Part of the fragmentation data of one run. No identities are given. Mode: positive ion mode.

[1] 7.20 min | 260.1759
258.148  595
257.927  521
244.174  670
210.115  843
204.107  720
200.048  1166
188.079  968
187.094  720
186.055  918
177.177  620
176.072  1984
175.064  10000
163.069  695
159.073  1315
158.074  843
147.071  1265
146.060  1588
133.050  695

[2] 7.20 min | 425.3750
423.324  10000
232.164  1587
226.029  1058
163.145  1010

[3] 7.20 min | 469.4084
467.339  1036
466.460  857
466.281  786
451.454  893
423.383  750
412.361  714
408.770  750
383.266  679
370.133  464
369.363  3537
368.353  10000
341.202  893
328.326  1679
311.294  5286
307.052  929
286.047  607
254.255  750
241.155  1286
195.120  821
189.166  1001
172.121  3036
116.053  1536
102.094  1858
84.079  821

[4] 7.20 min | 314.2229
312.313  3026
312.195  1710
268.261  3157
244.144  2762
240.107  3290
226.123  3551
212.078  3815
202.091  3682
199.130  3551
189.069  2500
188.070  6579
187.050  2500
186.062  10000
184.081  3682
182.097  4210
176.065  9738
175.065  9075
174.060  2500
159.068  4869
158.061  3815
147.068  6710
146.065  6972
134.059  4210

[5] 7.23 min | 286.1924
212.101  333
202.084  732
200.081  388
199.073  333
198.097  1086
190.097  421
189.074  388
188.074  3005
187.061  2605
186.057  10000
184.076  510
183.175  466
176.069  610
175.064  5918
174.056  454
159.070  665
158.057  876
147.067  665
146.065  1175
133.087  399
130.061  322

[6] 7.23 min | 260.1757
258.189  457
231.107  769
203.089  505
201.078  553
200.103  1539
189.076  577
188.068  3437
187.060  529
186.058  3271
185.077  625
176.072  985
175.063  10000
174.056  577
172.082  721
162.052  769
159.068  1682
147.069  505
146.063  1539
143.069  625
133.058  721
130.090  697
80.884  601

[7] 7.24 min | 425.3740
423.324  10000
422.330  466
408.305  490
407.296  2634
394.263  652
391.332  746
357.137  629
335.995  583
315.124  490
311.289  629
289.009  723
250.267  629
207.087  513

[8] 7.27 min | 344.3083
342.401  1380
342.243  5223
341.414  2167
341.299  1281
330.278  1034
329.271  3548
328.263  10000
324.240  1330
321.755  985
314.246  3202
297.291  1429
282.276  1724
273.194  936
240.228  2414
235.136  1921
232.158  1577
209.109  1281
188.072  1971
187.059  1183
146.073  1133

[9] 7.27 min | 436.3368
433.343  3089
380.261  10000
379.271  2942
316.120  5589
276.163  3972
269.091  4414
202.880  3677

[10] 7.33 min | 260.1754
258.153  1749
244.115  617
234.141  694
215.050  848
203.126  720
202.082  668
192.070  797
189.079  951
188.072  2031
186.057  2775
177.076  566
176.065  2699
175.063  10000
172.073  540
162.049  797
159.070  1131
158.062  848
147.070  2622
146.063  2981
143.077  720
133.051  694
130.068  823
116.060  771
105.052  668
104.055  823

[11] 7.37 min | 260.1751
258.152  4023
200.111  1141
188.073  4564
186.055  3261
176.067  4293
175.066  10000
147.069  5055
146.062  4130
133.057  1250
130.060  1467

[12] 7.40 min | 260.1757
258.143  3584
200.066  1635
188.081  1257
187.051  1950
186.062  1950
176.067  2012
175.064  10000
163.064  1257
162.056  1823
159.068  1195
147.069  3459
146.061  1446

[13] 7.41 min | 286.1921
284.293  2574
228.161  1554
204.107  1214
203.080  1020
202.092  1457
199.073  1214
189.078  2331
188.072  2574
187.242  1020
186.056  9806
184.080  1845
176.076  1699
175.065  10000
174.052  1991
171.063  1360
163.048  1505
159.074  3544
146.059  4903
79.055  1651
77.045  1020

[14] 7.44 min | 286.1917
284.325  1620
268.172  1761
202.082  3662
201.087  1479
188.075  3239
187.053  2465
186.055  10000
184.073  5000
176.065  3592
175.058  5703
174.128  1338
174.061  1549
173.087  1902
162.057  2465
159.074  2957
146.066  1479
116.053  2253

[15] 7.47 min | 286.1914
284.324  841
284.176  1075
228.095  934
202.083  888
201.083  1121
200.072  701
198.089  981
188.076  4532
187.060  1963
186.056  10000
176.068  1262
175.066  6307
174.054  2896
159.077  1028
146.058  1355

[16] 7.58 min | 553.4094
551.351  325
315.184  1624
314.190  1186
313.183  10000
296.205  362
264.200  412
263.193  1248

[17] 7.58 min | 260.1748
258.145  3545
243.150  1811
232.107  1811
228.104  1891
201.078  1654
189.075  1576
188.956  2600
188.072  9294
186.059  5200
176.068  5277
175.063  10000
172.074  2993
146.066  1654
119.073  2442

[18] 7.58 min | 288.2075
286.182  8776
270.138  881
228.104  847
215.125  712
202.091  982
201.078  678
200.103  881
189.071  610
188.069  2270
187.051  982
186.060  10000
176.073  2101
175.065  5559
174.052  982
167.077  1152
159.069  1830
147.069  1457
129.052  1051

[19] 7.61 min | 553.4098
551.632  1289
551.352  672
550.621  1765
494.399  616
316.180  588
315.181  784
314.184  2632
313.182  10000
312.190  532
289.161  560
263.194  1765
258.153  728
211.124  532
151.076  812

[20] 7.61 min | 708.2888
685.242  544
671.231  450
670.239  657
669.237  3691
668.735  579
668.237  3069
667.241  10000
654.193  605
653.196  372
652.225  441
651.204  1461
611.177  588
596.145  372
463.072  544
433.119  614
417.102  527
416.111  441
409.081  432
399.082  484
383.076  994
333.065  631
319.047  441
315.048  458
301.022  424
300.024  450
299.029  1089
223.059  475
219.098  631

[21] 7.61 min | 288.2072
286.182  10000
284.122  484
240.227  658
226.125  638
216.108  774
214.089  1064
213.083  522
208.033  522
202.080  561
201.083  522
200.074  716
198.088  774
188.071  2592
187.055  542
186.058  5550
176.056  677
175.062  5998
168.084  368
160.039  619
148.075  542
147.069  561
146.060  1741
130.061  368
118.073  561

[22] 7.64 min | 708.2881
671.242  677
670.240  1406
669.238  4636
668.245  4961
667.235  10000
654.226  755
653.200  1562
652.208  1627
651.206  1901
595.131  417
463.073  521
461.073  716
433.122  1342
417.118  612
415.114  1588
405.013  677
401.069  547
399.098  807
385.084  430
383.087  1888
336.077  521
333.056  573
317.034  989
315.061  925
300.035  716
299.024  1914
245.111  404
194.054  430

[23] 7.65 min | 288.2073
286.181  10000
286.069  467
244.144  639
210.809  590
202.094  369
201.068  565
189.082  983
188.075  1572
187.060  614
186.055  5948
176.076  1303
175.219  442
175.063  4203
174.930  467
174.052  491
172.082  762
162.049  663
146.061  885
134.060  663
104.049  639

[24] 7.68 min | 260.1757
258.147  1494
216.183  658
189.074  759
188.065  1443
187.059  836
186.058  1063
176.068  532
175.062  10000
159.072  532
147.067  1469
133.058  1544
120.041  557
118.066  810

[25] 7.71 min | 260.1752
258.143  2254
242.153  1149
233.117  936
188.069  2765
186.055  2339
175.065  10000
130.068  1361
104.048  1234
92.878  1403

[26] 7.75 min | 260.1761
258.132  1091
232.184  1091
210.106  917
189.131  1266
188.074  1878
187.063  917
186.058  1135
176.072  1004
175.064  10000
159.075  1310
156.084  1179
147.068  2794
146.063  1441
130.060  1266

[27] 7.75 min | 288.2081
286.181  10000
275.179  493
202.082  572
201.077  1013
200.003  675
189.070  598
188.069  2494
187.057  753
186.055  4442
175.062  2987
172.073  572
156.084  493
153.112  701
147.073  1013
146.058  1013

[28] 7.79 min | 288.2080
286.182  9282
270.190  757
226.125  1212
210.097  1212
202.086  1136
201.086  1477
198.092  1250
188.074  2121
187.064  2083
186.057  7689
175.063  10000
172.081  1061
158.065  795
146.065  833

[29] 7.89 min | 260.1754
258.142  2435
255.048  3479
188.076  3391
186.088  3827
176.067  2175
175.064  10000
172.098  2001
147.069  2001
146.062  3914

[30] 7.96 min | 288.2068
286.185  8500
235.008  917
215.114  1166
203.088  1125
200.074  1708
198.087  2500
188.062  1375
186.054  1667
176.058  959
175.061  10000
170.063  1208
159.073  1999
147.068  1375
146.062  1125

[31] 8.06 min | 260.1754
258.154  3000
243.088  1357
188.066  1714
186.066  2857
176.061  2357
175.062  10000

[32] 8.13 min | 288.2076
286.178  10000
286.089  2086
258.161  1799
228.102  1511
202.080  2446
188.066  4101
186.059  8273
176.064  4173
175.063  5252
170.063  1367
159.075  1655
158.098  2446
146.060  1583

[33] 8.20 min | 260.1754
258.147  4377
217.129  2606
196.869  2084
188.097  2189
176.064  3440
175.063  10000
164.041  1980
161.075  2500
159.063  4065
147.067  8336

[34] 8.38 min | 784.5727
607.410  324
551.323  604
496.278  315
495.269  359
124.087  1594
123.098  1165
122.098  10000

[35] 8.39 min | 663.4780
661.469  845
609.392  980
608.398  1858
607.386  2603
556.908  540
553.369  878
552.335  3647
551.330  6387
497.249  980
496.264  3987
495.263  10000
441.205  642
440.217  2095
439.205  4897
384.161  912
383.149  4695
379.742  1250
363.164  1081
327.083  1418
293.172  1115
251.059  980
227.208  912
111.080  845

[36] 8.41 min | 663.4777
661.462  339
609.374  621
608.401  1440
607.389  1384
553.334  621
552.320  3503
551.322  6060
550.538  353
497.248  311
496.275  2288
495.267  10000
455.755  311
442.209  353
440.209  2401
439.202  5947
385.157  649
384.146  1243
383.139  2189
363.167  777
327.076  862
308.124  424
307.095  862
251.050  565

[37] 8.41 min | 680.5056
677.415  699
676.497  330
665.435  466
664.458  1126
663.443  2661
609.406  621
608.392  3669
607.385  8662
558.011  486
553.342  932
552.335  4524
551.324  7515
550.808  369
497.270  1282
496.264  3262
495.267  10000
441.218  486
440.208  2136
439.198  6895
419.221  486
386.127  544
384.132  486
383.141  1962
363.177  505
327.077  757
307.113  427
263.049  486
251.053  388

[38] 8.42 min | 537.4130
347.077  10000
340.235  7408

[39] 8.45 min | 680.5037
677.451  545
665.461  360
664.466  948
663.459  3425
609.402  545
608.394  3413
607.391  9053
603.990  316
553.340  654
552.339  4067
551.330  8701
537.225  392
498.248  349
497.265  480
496.273  2878
495.268  10000
441.209  578
440.198  905
439.205  4797
384.149  338
383.142  2759
375.262  349
120.091  491

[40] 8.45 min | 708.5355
676.686  992
664.459  1149
663.464  3186
609.394  783
609.202  705
608.395  2455
607.400  6138
567.790  627
554.313  522
553.344  1724
552.333  4309
551.330  6763
538.408  601
506.319  627
496.275  2219
495.267  10000
441.195  522
440.203  914
439.207  5015
384.132  1097
383.142  2115
328.071  548
147.123  496

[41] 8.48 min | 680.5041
674.039  308
664.471  1251
663.455  3076
609.408  434
608.406  2252
607.397  6636
553.346  427
552.334  2656
551.332  7373
497.277  545
496.272  3027
495.268  10000
441.218  357
440.210  1650
439.206  5327
384.151  797
383.143  2329
147.118  406

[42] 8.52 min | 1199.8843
686.436  706
685.434  1694
539.398  632
538.399  3013
537.396  10000

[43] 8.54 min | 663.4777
608.397  805
607.389  1724
572.348  303
553.332  369
552.334  1742
551.327  8379
496.267  1525
495.267  10000
441.206  1221
440.199  1032
439.203  3154
384.145  852
383.138  1923
327.086  388
251.054  350

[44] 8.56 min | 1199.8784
686.433  706
685.438  1562
539.396  687
538.398  2788
537.396  10000

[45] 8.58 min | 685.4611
670.380  2857
610.694  4547
609.405  10000
608.743  2857
552.326  4934
537.388  2598
524.958  4547
497.254  6626
496.271  2078
495.293  3247
481.865  3376
441.193  2728
440.208  3766
384.150  2986
322.349  2728
270.043  3247
173.086  4676

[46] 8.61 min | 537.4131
381.098  6775
143.023  10000

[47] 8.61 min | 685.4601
681.450  6554
609.451  6554
552.323  10000
551.334  8970
537.392  8623
497.286  4830
495.263  8275
440.244  8275

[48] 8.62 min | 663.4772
661.384  593
639.440  748
609.412  645
608.390  1185
607.380  2629
553.358  1237
552.326  4072
551.323  9331
537.386  593
520.775  850
507.408  541
497.280  773
496.266  2681
496.006  515
495.268  10000
495.122  567
441.207  541
440.202  1057
440.016  567
439.202  3943
401.356  515
383.140  2681
363.185  541
328.077  748
327.076  1160
251.054  953
244.124  748
147.115  670

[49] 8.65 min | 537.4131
369.206  4475
297.347  5792
294.989  5530
268.078  10000

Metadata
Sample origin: Pseudomonas aeruginosa
Acquired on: microTOF LC
Preparation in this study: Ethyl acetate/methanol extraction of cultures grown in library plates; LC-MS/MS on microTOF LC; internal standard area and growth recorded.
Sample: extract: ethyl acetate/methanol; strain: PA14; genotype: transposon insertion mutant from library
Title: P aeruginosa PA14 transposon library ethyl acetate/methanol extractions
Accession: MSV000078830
